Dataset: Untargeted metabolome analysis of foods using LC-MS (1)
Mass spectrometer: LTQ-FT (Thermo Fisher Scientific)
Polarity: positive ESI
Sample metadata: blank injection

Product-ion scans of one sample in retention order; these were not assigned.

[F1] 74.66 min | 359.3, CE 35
big peaks: 342.2	343.1
mid-size peaks: 193.1	223.3	235.0	266.3	275.1	279.2	297.2	302.3	305.9	311.0	314.3	324.7	329.2
small peaks: 179.2	289.3	293.4

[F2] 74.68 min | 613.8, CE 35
big peaks: 569.8	578.4
mid-size peaks: 235.2	249.1

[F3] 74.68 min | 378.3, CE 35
big peaks: 145.0	289.0	360.1	361.2	368.6
mid-size peaks: 125.1	168.9	181.1	182.8	191.2	204.9	209.3	213.1	219.3	273.1	276.2	343.0	359.1

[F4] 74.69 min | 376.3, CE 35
big peaks: 358.5
mid-size peaks: 340.7
small peaks: 211.2	265.0	276.0	286.1	305.0	341.4	359.2

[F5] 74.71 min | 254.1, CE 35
big peaks: 151.1	152.0	239.1	254.1
mid-size peaks: 129.0	139.0	178.0	198.1	212.9	218.4	223.8	236.2	236.9
small peaks: 96.8	194.9	206.9	234.9	237.9

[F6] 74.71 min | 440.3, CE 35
big peaks: 328.2	333.0	421.5	431.1
mid-size peaks: 153.1	178.8	181.3	268.9	289.4	298.2	298.9	299.5	320.2	324.0	339.1	391.1	422.9	425.4

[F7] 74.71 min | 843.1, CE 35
big peaks: 757.3
mid-size peaks: 351.8	602.0	797.5

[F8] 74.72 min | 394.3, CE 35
big peaks: 376.4	377.3	385.3
mid-size peaks: 118.9	199.3	243.3	331.0	341.1	349.5	353.2
small peaks: 296.7	320.2

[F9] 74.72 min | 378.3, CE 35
big peaks: 225.5	360.9
mid-size peaks: 151.2	183.0	185.2	193.1	215.4	289.0	311.1	332.1	337.3	342.2	359.9
small peaks: 133.0	159.2	181.2	252.8	295.1

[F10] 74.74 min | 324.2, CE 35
big peaks: 268.2
small peaks: 212.0	306.7

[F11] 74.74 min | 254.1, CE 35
big peaks: 150.9	236.4
mid-size peaks: 166.9	218.1	226.3	254.2
small peaks: 80.9	152.0	153.1	155.1	199.1	212.8	239.4	245.1

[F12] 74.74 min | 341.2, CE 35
big peaks: 323.3
small peaks: 121.0	133.3	134.9	161.2	163.1	171.1	175.4	177.0	217.2	241.1	247.3	263.3	283.1	297.3	305.2	313.1	317.0

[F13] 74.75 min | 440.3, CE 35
big peaks: 422.6
mid-size peaks: 144.9	176.9	183.1	281.4	421.9
small peaks: 381.6	412.0	421.1

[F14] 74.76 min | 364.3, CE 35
big peaks: 346.4
mid-size peaks: 110.9	139.3	147.1	149.5	163.0	167.2	205.1	207.3	259.1	277.5	295.4	300.4	328.9	347.6
small peaks: 328.2	333.3	345.8

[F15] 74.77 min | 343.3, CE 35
big peaks: 325.4
small peaks: 136.9	179.3	199.1	233.3	283.2

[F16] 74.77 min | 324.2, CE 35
big peaks: 268.2
small peaks: 202.3

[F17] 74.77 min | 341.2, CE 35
big peaks: 323.3
small peaks: 121.0	163.1	173.0	197.3	198.8	205.2	206.8	217.1	223.4	231.3	247.4	261.0	279.0	287.1	299.4	305.2	331.6

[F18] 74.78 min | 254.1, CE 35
big peaks: 150.9	235.8	239.0	254.2
mid-size peaks: 129.0	137.2	155.2	170.7	195.3	219.2	223.1	225.1	238.2
small peaks: 116.6	152.1	169.0	210.9	213.0

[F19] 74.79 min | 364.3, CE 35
big peaks: 323.3	328.4	346.2
mid-size peaks: 106.7	113.1	139.0	179.2	187.1	211.1	237.5	241.2	253.0	277.1	320.4	329.1	347.3
small peaks: 134.8	271.6

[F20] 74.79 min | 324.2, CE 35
big peaks: 268.1
small peaks: 148.9	212.1	288.6	306.2

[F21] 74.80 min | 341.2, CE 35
big peaks: 323.4
small peaks: 109.2	121.0	135.1	147.0	163.0	177.1	187.1	197.1	203.0	216.9	245.3	247.3	299.2	305.2	313.1	334.8	341.3

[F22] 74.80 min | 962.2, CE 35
big peaks: 461.5
mid-size peaks: 945.5

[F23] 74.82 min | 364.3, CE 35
big peaks: 346.0	347.1
mid-size peaks: 107.1	139.1	182.5	270.1	277.3	295.4	328.8	343.4
small peaks: 113.1	141.2	189.2	203.3	259.3	302.1	323.1	336.2

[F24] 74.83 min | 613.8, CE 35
big peaks: 565.6	595.2
mid-size peaks: 219.3	361.5	375.3	560.6	568.4	577.3

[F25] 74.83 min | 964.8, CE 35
big peaks: 436.3	483.6

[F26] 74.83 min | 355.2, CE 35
big peaks: 339.2
small peaks: 119.1	124.8	163.3	227.2	241.2	245.2	251.3	263.1	269.1	275.1	294.5	310.3	315.7	321.3	333.4	340.5	347.5

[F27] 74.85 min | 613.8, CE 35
big peaks: 519.1	595.4	596.3
mid-size peaks: 278.1	323.3	325.8	497.1	499.4	554.3	559.3	604.7
small peaks: 596.9

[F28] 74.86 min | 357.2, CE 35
big peaks: 339.2
mid-size peaks: 263.2
small peaks: 124.9	126.4	177.4	219.0	245.4	273.2	285.0	300.1	311.3	313.4	315.1	315.9	321.1	326.2	329.0	340.0

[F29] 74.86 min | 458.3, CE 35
big peaks: 439.7	440.4	441.2
mid-size peaks: 167.2	333.2	377.5	383.5	412.3	415.0	422.3	423.0
small peaks: 158.0	241.0	373.4	391.3	405.2	430.2

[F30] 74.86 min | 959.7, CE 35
big peaks: 297.7

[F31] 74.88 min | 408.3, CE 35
big peaks: 355.1	390.5
mid-size peaks: 174.9	202.9	215.2	359.2	384.7	391.2
small peaks: 241.3	246.2	267.8	279.4	307.2	329.4	337.2	372.4

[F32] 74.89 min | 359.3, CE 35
big peaks: 341.3
small peaks: 165.0	189.1	218.9	231.3	242.1	248.2	251.5	254.8	265.2	269.4	279.0	287.2	310.5	323.5	327.1	331.6	342.1

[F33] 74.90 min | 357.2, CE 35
big peaks: 339.2
small peaks: 85.8	162.7	191.1	209.0	235.5	263.1	275.9	277.3	294.2	297.6	299.3	315.8	321.3	328.9	332.8	342.1

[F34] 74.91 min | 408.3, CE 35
big peaks: 255.3	390.3
mid-size peaks: 193.4	205.0	209.1	242.9	249.1	307.1	316.6	343.2	345.4	350.2	373.0	382.0	391.0	398.6
small peaks: 157.0	265.2

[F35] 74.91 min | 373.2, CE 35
big peaks: 355.2
mid-size peaks: 337.3	342.1
small peaks: 109.1	154.7	173.4	197.1	208.7	215.3	261.7	263.3	265.4	273.1	279.2	281.4	327.1	327.8	332.0

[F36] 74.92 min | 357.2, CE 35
big peaks: 341.3
small peaks: 108.7	133.1	135.1	139.0	206.6	247.1	251.2	265.3	271.2	310.3	313.1	314.2	323.2	325.5	327.1	342.3	350.3

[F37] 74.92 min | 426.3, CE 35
big peaks: 306.8	408.3	409.2
mid-size peaks: 245.4	307.6	336.1	338.5	367.2	374.2	406.1
small peaks: 137.8	281.5	319.3	365.1	385.1	391.5

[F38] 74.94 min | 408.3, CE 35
big peaks: 145.1	243.3	355.4
mid-size peaks: 239.3	284.8	337.4	367.1	372.3	372.9	390.3	404.4
small peaks: 175.1	391.0

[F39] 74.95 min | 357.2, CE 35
big peaks: 341.4
mid-size peaks: 251.2
small peaks: 123.0	191.0	247.2	261.5	265.4	287.0	290.2	296.1	303.3	310.0	313.6	323.8	328.1	331.3	340.7	342.2

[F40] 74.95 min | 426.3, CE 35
big peaks: 339.4	391.4	408.2
mid-size peaks: 199.1	207.2	227.3	245.6	249.2	254.1	263.3	281.5	295.9	328.1	341.3
small peaks: 137.0	195.0	332.3

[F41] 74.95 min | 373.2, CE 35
big peaks: 337.3	355.3
mid-size peaks: 156.2	167.1	189.1	197.2	223.4	239.2	257.2	260.2	261.4	279.2	281.4	313.2	327.3	342.3
small peaks: 265.3	312.3

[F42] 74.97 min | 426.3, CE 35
big peaks: 408.3
mid-size peaks: 195.1	247.6	283.0	341.2	357.4	381.2
small peaks: 118.7	148.8	281.1	312.1	401.8

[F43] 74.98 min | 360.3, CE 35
big peaks: 342.4
mid-size peaks: 199.0	207.2	235.2	275.1	293.3	324.8
small peaks: 104.8	135.0	191.0	195.2	197.0	204.2	211.9	288.8	314.2	343.3	344.6

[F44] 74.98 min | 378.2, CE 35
big peaks: 360.2	361.3
mid-size peaks: 207.1	217.1	259.2	333.5	341.7	342.8	369.3
small peaks: 121.1	123.1	132.6	139.3	140.9	197.1	304.2	359.5	376.5

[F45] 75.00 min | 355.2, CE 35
big peaks: 337.2
mid-size peaks: 313.9
small peaks: 111.0	213.3	225.1	259.4	261.0	265.0	295.1	297.3	301.8	313.3	331.8	338.5

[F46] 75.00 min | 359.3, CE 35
big peaks: 342.3
mid-size peaks: 252.3	311.2	325.2	342.9
small peaks: 136.8	141.8	181.3	191.3	199.1	223.4	227.2	235.3	241.1	251.1	255.4	293.2	331.1

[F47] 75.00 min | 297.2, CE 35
big peaks: 279.2
small peaks: 153.1	162.9	166.7	169.0	183.2	193.3	197.3	203.1	209.2	211.1	212.8	219.1	221.1	237.3	239.2	255.9	261.1

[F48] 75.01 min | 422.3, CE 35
big peaks: 265.3	298.3	337.2	355.2	399.4	404.2	405.3
mid-size peaks: 122.8	161.2	185.0	267.3	285.3	297.4	311.6	319.5	353.1	354.3	386.9

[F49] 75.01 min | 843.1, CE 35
big peaks: 815.5
mid-size peaks: 705.5	757.1

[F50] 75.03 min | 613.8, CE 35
big peaks: 522.3	536.6	543.1	592.2	595.1
mid-size peaks: 409.3	533.9	560.6

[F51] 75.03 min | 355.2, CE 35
big peaks: 337.3
mid-size peaks: 313.8
small peaks: 157.1	181.1	189.1	225.2	231.2	261.2	277.2	285.2	295.4	309.1	310.3	327.2	331.3	332.0	333.6	343.1

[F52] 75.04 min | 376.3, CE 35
big peaks: 341.3	358.1	359.0
mid-size peaks: 268.3	280.8	305.3	325.3	332.2	345.2
small peaks: 176.9	219.4	221.2	253.1	271.3	316.3	323.3	327.1	336.1

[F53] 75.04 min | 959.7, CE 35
big peaks: 721.7

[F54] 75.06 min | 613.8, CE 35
big peaks: 507.1	567.9	596.7
mid-size peaks: 309.4

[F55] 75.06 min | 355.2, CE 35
big peaks: 337.3
mid-size peaks: 313.7
small peaks: 139.3	147.1	173.1	185.2	189.2	193.1	197.3	223.3	225.0	228.8	255.4	291.9	297.4	314.4	324.4	327.4

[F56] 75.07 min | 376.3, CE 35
big peaks: 358.6
mid-size peaks: 241.2	257.4	259.9	314.4	316.4	334.7	341.3
small peaks: 101.5	137.2	197.0	202.0	242.6	264.9	272.9	327.0	332.7

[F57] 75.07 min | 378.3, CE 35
big peaks: 265.2	360.4	361.2
mid-size peaks: 97.2	145.0	227.2	233.2	289.1	342.4
small peaks: 108.9	127.2	157.2	169.0	257.6	329.0	333.7	343.5	363.2

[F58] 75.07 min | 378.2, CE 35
big peaks: 360.1	361.2
mid-size peaks: 149.2	183.2	290.2	301.2	342.2	343.1
small peaks: 133.0	135.3	140.9	145.0	169.4	239.2	277.1	326.0	332.2	347.2

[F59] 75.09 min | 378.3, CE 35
big peaks: 360.2
mid-size peaks: 145.3	165.0	241.2	277.1	285.1	305.2	361.1
small peaks: 171.4	195.2	217.1	243.2	247.1	259.4	263.3	272.3	314.2	337.4

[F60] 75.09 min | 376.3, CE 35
big peaks: 224.9	341.2	357.5	359.2
mid-size peaks: 241.6	281.2	292.9	302.2	339.8
small peaks: 258.9	303.4	321.5

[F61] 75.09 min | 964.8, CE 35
big peaks: 878.3

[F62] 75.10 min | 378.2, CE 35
big peaks: 360.2	361.2
mid-size peaks: 161.1	342.7
small peaks: 135.2	155.0	173.0	175.8	183.1	188.0	191.2	216.9	220.1	250.3	251.4	275.4	319.4	333.9

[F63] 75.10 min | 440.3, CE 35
big peaks: 409.2	422.3
mid-size peaks: 292.9	335.3	340.7	386.8	391.4	405.4	411.5	421.5
small peaks: 133.2	141.1	189.0	193.2	291.4	297.1	370.1	404.1

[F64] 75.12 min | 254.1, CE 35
big peaks: 151.0	254.2
mid-size peaks: 151.9	226.1	235.2	236.2	238.1
small peaks: 125.1	128.9	130.0	153.1	176.3	181.2	192.3	211.2	217.2	218.2	239.1

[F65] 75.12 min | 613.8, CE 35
big peaks: 339.5	583.5	596.3
mid-size peaks: 345.1	364.7	495.1	551.7	595.5
small peaks: 253.2	287.7	384.3	572.0

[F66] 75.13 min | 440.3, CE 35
big peaks: 377.2	405.3	422.5
mid-size peaks: 144.9	161.3	164.5	168.2	240.2	274.9	291.5	312.4	386.9	391.2	399.3
small peaks: 227.0	263.2	268.3	287.0

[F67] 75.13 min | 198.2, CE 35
big peaks: 82.9	96.9
mid-size peaks: 68.9	79.1	86.1	95.1	99.9	107.0	111.1	114.0	121.0	124.9	128.1	137.0	142.1	156.8	177.5	189.2

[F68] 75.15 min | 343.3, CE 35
big peaks: 325.3
small peaks: 307.3

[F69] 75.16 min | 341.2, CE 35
big peaks: 323.3
small peaks: 121.0	125.0	151.3	165.0	185.2	197.2	205.1	211.0	214.7	231.2	247.2	253.3	259.1	295.2	299.6	305.0	324.2

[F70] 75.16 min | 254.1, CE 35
big peaks: 151.0	152.0	226.2	236.1
mid-size peaks: 102.9	104.9	172.2	186.0	189.2	200.2	209.9	218.2	236.8	238.2	239.0
small peaks: 188.0	212.4	219.3

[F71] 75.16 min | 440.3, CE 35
big peaks: 165.1	195.0	282.2	349.1	353.1	364.3	422.6
mid-size peaks: 243.1	263.4	381.6

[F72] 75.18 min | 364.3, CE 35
big peaks: 346.2
mid-size peaks: 112.7	135.2	164.9	169.1	173.0	205.4	211.2	250.2	289.5	295.4	315.2	327.1	328.3	330.3	347.2
small peaks: 191.2	201.2

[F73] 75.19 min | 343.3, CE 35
big peaks: 325.3
small peaks: 181.3	247.5	294.3	307.2

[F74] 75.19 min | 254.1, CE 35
big peaks: 151.0	152.0	152.9	185.3	212.9	225.1	230.3	239.1	254.1
mid-size peaks: 121.2	135.1	210.8	236.2	237.0
small peaks: 235.1
